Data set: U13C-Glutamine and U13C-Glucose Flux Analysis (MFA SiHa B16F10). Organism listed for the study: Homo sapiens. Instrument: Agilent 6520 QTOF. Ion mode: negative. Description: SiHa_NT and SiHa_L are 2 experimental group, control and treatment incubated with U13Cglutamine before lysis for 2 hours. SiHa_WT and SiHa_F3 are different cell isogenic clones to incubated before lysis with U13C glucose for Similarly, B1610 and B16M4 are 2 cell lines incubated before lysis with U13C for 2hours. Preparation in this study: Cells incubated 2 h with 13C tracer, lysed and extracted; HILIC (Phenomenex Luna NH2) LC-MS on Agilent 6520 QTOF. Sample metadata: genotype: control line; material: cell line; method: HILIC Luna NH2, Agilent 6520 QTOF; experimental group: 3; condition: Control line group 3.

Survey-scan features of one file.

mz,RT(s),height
415.316,137,6.9e3
418.318,137,5.5e3
473.220,138,5.7e3
281.248,139,6.8e3
186.973,139,4.8e3
205.159,140,1.1e4
343.170,140,6.3e3
449.347,142,8.7e3
475.361,142,4.5e3
389.322,143,7.2e3
445.189,147,5.1e3
599.232,150,5.0e3
313.078,152,8.4e3
477.375,152,7.1e3
165.041,153,9.5e3
405.155,154,1.6e4
223.042,154,1.1e4
239.059,154,1.0e4
233.154,154,5.7e3
285.099,154,5.2e3
441.132,154,4.2e3
59.015,155,1.3e4
211.079,155,7.1e3
391.288,156,8.7e3
264.160,157,2.6e4
265.160,158,6.0e3
583.378,159,2.8e4
356.103,159,7.8e3
602.344,159,4.5e3
554.345,160,9.4e4
580.361,160,4.2e4
134.046,160,1.3e4
552.331,160,1.1e4
480.309,160,9.8e3
508.339,160,7.9e3
409.236,160,6.9e3
506.324,160,4.8e3
541.336,160,4.7e3
584.364,161,1.7e4
437.266,161,5.8e3
